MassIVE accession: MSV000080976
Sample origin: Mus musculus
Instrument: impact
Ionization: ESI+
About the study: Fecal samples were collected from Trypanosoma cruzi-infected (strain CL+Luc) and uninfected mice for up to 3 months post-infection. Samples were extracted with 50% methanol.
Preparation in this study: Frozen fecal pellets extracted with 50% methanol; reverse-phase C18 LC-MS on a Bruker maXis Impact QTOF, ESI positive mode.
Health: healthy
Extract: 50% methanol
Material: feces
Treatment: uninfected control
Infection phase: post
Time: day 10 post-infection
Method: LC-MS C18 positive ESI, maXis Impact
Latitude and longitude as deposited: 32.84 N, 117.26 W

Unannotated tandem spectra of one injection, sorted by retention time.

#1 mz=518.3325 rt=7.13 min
m/z,RelativeIntensity
518.327,100
482.316,12
482.817,10
515.370,7
117.095,6
131.075,5
515.327,5
483.318,4
516.336,3
184.076,2

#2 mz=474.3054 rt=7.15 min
m/z,RelativeIntensity
474.299,100
438.292,37
438.788,14
165.094,5
201.100,5
439.291,5
131.073,4
175.148,4
181.082,3
95.090,3

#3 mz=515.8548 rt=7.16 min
m/z,RelativeIntensity
482.315,100
513.335,79
117.094,63
175.136,60
482.816,48
103.043,40
433.241,40
161.081,32
489.322,31
514.258,30

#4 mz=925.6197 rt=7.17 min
m/z,RelativeIntensity
925.608,100
922.009,75
923.011,22
131.074,4
924.011,3

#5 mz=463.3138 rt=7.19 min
m/z,RelativeIntensity
151.078,100
131.073,24
152.081,12
149.100,8
103.080,6
175.114,6
447.293,6
165.092,5
189.165,4
415.250,4

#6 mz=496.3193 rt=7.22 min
m/z,RelativeIntensity
496.314,100
155.013,6
467.316,5
389.215,4
98.989,4
116.073,3
86.102,2
493.293,2
184.078,2
194.096,2

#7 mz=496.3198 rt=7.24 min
m/z,RelativeIntensity
496.313,100
155.015,14
98.989,6
467.310,4
116.075,3
493.289,3
331.166,2
467.814,2
135.119,2
184.077,2

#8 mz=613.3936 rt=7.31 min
m/z,RelativeIntensity
613.387,100
577.375,16
131.075,14
577.879,13
319.227,7
175.137,3
578.382,3
133.090,2
610.373,2
117.095,2

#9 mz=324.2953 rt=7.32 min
m/z,RelativeIntensity
95.090,100
306.281,75
81.075,66
109.105,56
307.267,33
67.060,26
93.074,25
79.059,24
107.089,24
123.120,23

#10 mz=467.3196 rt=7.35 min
m/z,RelativeIntensity
467.314,100
465.303,17
149.099,11
317.247,11
151.079,7
318.252,4
149.132,3
155.018,3
133.090,3
89.065,2

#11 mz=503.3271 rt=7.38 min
m/z,RelativeIntensity
503.320,100
467.310,42
467.813,30
131.074,10
468.313,9
501.357,4
468.816,3
501.314,3
500.379,3
501.396,2

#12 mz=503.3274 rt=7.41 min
m/z,RelativeIntensity
503.320,100
467.311,43
467.814,26
131.073,7
468.314,6
122.031,4
501.355,4
500.380,4
103.078,3
117.094,3

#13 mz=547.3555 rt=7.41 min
m/z,RelativeIntensity
518.344,100
184.076,98
117.094,76
236.078,62
433.239,58
487.279,52
375.201,47
523.323,45
491.287,43
175.139,42

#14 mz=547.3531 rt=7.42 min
m/z,RelativeIntensity
547.347,100
184.077,9
518.344,4
487.282,4
433.239,3
104.111,3
117.094,3
491.288,2
523.330,2
518.849,2

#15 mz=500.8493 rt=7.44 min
m/z,RelativeIntensity
467.311,100
467.810,41
499.333,28
498.367,11
131.074,11
230.120,7
181.082,7
468.306,6
99.085,4

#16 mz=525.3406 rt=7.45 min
m/z,RelativeIntensity
525.335,100
184.076,78
104.111,15
341.307,6
185.079,6
125.004,5
496.322,4
86.101,3
506.366,3
496.843,3

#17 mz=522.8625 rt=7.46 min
m/z,RelativeIntensity
184.076,100
104.111,26
125.002,8
341.306,6
185.080,6
86.101,5
506.357,5
496.335,5
496.837,5
447.262,5

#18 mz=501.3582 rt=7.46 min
m/z,RelativeIntensity
501.357,100
467.312,20
499.327,19
499.370,18
467.814,9
468.315,5
498.366,3
467.265,3
131.082,3
165.097,3

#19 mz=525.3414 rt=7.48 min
m/z,RelativeIntensity
525.334,100
184.076,59
104.111,10
341.304,5
125.002,3
496.335,3
185.081,3
506.350,3
313.204,2
331.171,2

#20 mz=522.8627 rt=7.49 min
m/z,RelativeIntensity
184.077,100
104.111,17
496.331,13
447.255,9
506.361,8
505.300,6
117.058,6
125.003,6
175.137,5
185.076,4

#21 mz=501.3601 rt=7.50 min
m/z,RelativeIntensity
501.355,100
467.312,33
499.334,21
499.377,17
467.817,9
230.120,8
131.076,7
183.121,6
175.140,6
117.095,5

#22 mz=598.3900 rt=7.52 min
m/z,RelativeIntensity
598.382,100
562.371,23
131.074,12
562.872,12
279.235,4
175.135,4
189.113,3
563.373,3
103.079,3
117.095,3

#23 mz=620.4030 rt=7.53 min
m/z,RelativeIntensity
620.395,100
131.074,16
584.383,15
584.884,9
540.006,5
117.095,4
165.093,4
585.387,3
103.079,3
617.403,3

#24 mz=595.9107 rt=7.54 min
m/z,RelativeIntensity
562.372,100
131.075,72
562.878,53
117.095,28
175.136,23
151.080,14
403.356,13
563.370,13
594.356,13
594.277,11

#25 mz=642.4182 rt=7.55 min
m/z,RelativeIntensity
642.410,100
469.366,14
165.094,12
117.095,7
131.074,6
175.138,4
606.399,4
470.368,4
103.043,3
606.900,2

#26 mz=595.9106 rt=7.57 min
m/z,RelativeIntensity
175.136,100
131.074,85
562.373,80
117.094,67
569.374,45
151.078,41
593.350,36
233.180,31
562.872,31
457.331,23

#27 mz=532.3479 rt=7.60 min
m/z,RelativeIntensity
532.342,100
496.332,41
496.833,27
131.074,8
497.337,7
230.121,2
497.833,2
201.101,2
175.136,2
505.338,2

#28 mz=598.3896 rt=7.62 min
m/z,RelativeIntensity
595.453,100
569.378,50
477.267,50
596.335,49
117.094,43
593.346,35
596.458,34
175.135,31
103.042,30
535.307,30

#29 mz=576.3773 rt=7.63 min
m/z,RelativeIntensity
276.067,100
117.095,74
175.136,52
549.320,45
547.367,42
433.241,42
103.042,33
375.198,31
547.862,29
217.198,29

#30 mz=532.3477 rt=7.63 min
m/z,RelativeIntensity
532.341,100
496.333,42
496.834,25
131.074,7
497.335,7
117.094,3
529.360,2
530.360,2
230.121,2
447.300,2

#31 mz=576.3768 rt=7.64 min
m/z,RelativeIntensity
276.068,100
117.094,94
547.369,86
433.243,69
103.042,56
175.135,55
375.200,52
226.085,44
235.208,44
253.219,39

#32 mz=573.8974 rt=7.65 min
m/z,RelativeIntensity
117.095,100
276.069,91
317.160,66
547.365,65
375.203,65
253.221,61
491.283,55
549.328,51
547.865,48
175.135,44

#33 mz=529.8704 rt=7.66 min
m/z,RelativeIntensity
496.330,100
496.834,41
131.074,22
117.094,8
496.286,7
497.330,7
103.079,7
175.134,6
447.291,5
331.207,4

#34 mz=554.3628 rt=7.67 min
m/z,RelativeIntensity
554.355,100
117.094,5
525.350,4
175.131,3
447.259,2
87.048,2
525.853,2
389.221,2
518.347,2
131.074,2

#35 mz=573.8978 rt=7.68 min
m/z,RelativeIntensity
276.066,100
133.090,89
117.097,76
433.238,70
375.203,64
547.372,53
217.195,47
549.315,46
371.236,41
89.064,40

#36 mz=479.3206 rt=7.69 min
m/z,RelativeIntensity
479.314,100
395.259,12
165.092,11
327.194,8
187.038,7
166.096,5
341.309,5
396.257,5
328.194,3
461.303,3

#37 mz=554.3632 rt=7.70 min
m/z,RelativeIntensity
554.355,100
525.352,6
525.855,4
117.096,3
175.138,3
389.219,3
447.258,2
313.277,2
505.295,2
331.175,2

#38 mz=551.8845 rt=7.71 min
m/z,RelativeIntensity
525.351,100
117.094,80
525.853,72
447.256,53
389.219,51
331.171,42
313.204,41
175.136,39
505.299,30
233.174,28

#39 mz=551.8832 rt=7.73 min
m/z,RelativeIntensity
525.351,100
117.094,87
525.854,80
389.220,68
447.258,66
505.295,58
117.058,40
157.127,39
371.243,37
119.089,36

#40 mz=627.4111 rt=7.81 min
m/z,RelativeIntensity
117.095,100
175.135,88
593.349,61
419.224,54
477.265,41
233.179,39
389.252,38
361.183,36
103.044,36
598.899,35

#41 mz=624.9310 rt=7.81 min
m/z,RelativeIntensity
622.030,100
117.094,64
175.134,31
477.270,25
103.042,24
419.227,21
623.036,20
233.178,19
621.411,18
598.399,17

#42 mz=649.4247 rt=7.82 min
m/z,RelativeIntensity
335.257,100
471.380,61
117.094,49
175.136,44
347.171,33
336.260,30
647.434,25
521.291,22
579.335,21
405.208,19

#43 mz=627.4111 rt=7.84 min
m/z,RelativeIntensity
627.402,100
117.094,4
361.185,3
419.227,3
175.135,3
477.268,3
103.044,2
535.311,2
157.104,2
598.402,2

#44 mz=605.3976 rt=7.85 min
m/z,RelativeIntensity
605.389,100
165.094,12
175.136,3
375.200,3
117.096,3
491.286,2
433.245,2
331.215,2
157.126,2
549.324,2

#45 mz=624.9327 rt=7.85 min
m/z,RelativeIntensity
622.029,100
117.095,24
623.030,20
621.412,14
175.139,12
205.109,10
361.182,10
598.405,9
598.901,9
233.176,9

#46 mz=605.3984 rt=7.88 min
m/z,RelativeIntensity
605.390,100
165.094,8
117.095,4
175.136,3
433.240,3
375.199,3
549.331,2
491.283,2
576.386,2
576.898,2

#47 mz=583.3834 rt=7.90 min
m/z,RelativeIntensity
583.376,100
117.094,5
554.373,5
554.873,4
389.217,3
175.138,3
563.341,2
117.059,2
447.260,2
389.252,2

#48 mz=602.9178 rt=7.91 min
m/z,RelativeIntensity
599.401,100
117.095,79
115.079,66
131.074,53
375.201,53
601.389,52
175.134,48
433.242,45
103.043,40
99.086,37

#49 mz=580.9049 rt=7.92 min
m/z,RelativeIntensity
554.373,100
117.095,84
117.057,51
447.254,48
554.877,46
563.342,38
175.137,36
389.221,34
331.178,31
233.176,31

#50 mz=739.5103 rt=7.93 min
m/z,RelativeIntensity
737.487,100
737.989,79
459.360,73
263.142,72
86.101,52
120.085,48
116.075,33
460.364,26
233.168,19
264.144,14

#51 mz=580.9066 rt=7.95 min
m/z,RelativeIntensity
554.369,100
563.337,56
447.257,51
175.139,49
117.094,46
331.174,39
389.214,34
447.293,32
505.299,32
145.087,30

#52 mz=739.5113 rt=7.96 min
m/z,RelativeIntensity
737.487,100
737.989,82
459.360,13
263.142,13
86.101,11
116.074,8
120.085,8
117.095,7
460.363,5
233.170,5

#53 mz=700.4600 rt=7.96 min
m/z,RelativeIntensity
700.450,100
117.095,7
175.135,6
389.252,3
233.176,3
103.043,2
565.321,2
681.404,2
108.090,2
87.048,2

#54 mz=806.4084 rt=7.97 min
m/z,RelativeIntensity
806.399,100
244.135,3
645.315,3
796.987,2
245.138,2
134.100,2
384.178,1
262.145,1
797.487,1
804.026,1

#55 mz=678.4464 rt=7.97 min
m/z,RelativeIntensity
678.437,100
117.094,8
175.136,6
103.043,4
389.252,3
233.177,3
463.252,2
521.298,2
405.206,2
313.198,2

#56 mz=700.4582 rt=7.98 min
m/z,RelativeIntensity
700.450,100
117.095,8
175.137,6
186.127,4
681.405,3
157.108,3
623.362,3
391.195,2
233.178,2
99.086,2

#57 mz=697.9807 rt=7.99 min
m/z,RelativeIntensity
117.094,100
694.469,98
175.137,64
694.963,61
233.176,45
507.281,41
103.043,40
391.194,34
681.402,32
695.466,31

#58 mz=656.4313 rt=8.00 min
m/z,RelativeIntensity
656.422,100
117.094,7
175.135,3
651.386,3
233.177,3
535.308,2
108.090,2
419.224,2
389.251,2
593.348,2

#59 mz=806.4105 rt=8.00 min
m/z,RelativeIntensity
806.398,100
796.987,5
797.490,5
244.134,3
645.318,2
803.522,2
262.146,2
797.990,2
245.140,2
134.099,2

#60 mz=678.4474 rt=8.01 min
m/z,RelativeIntensity
175.134,100
117.095,89
233.176,48
637.377,44
103.042,39
389.247,39
157.106,38
186.126,38
157.123,37
579.339,34
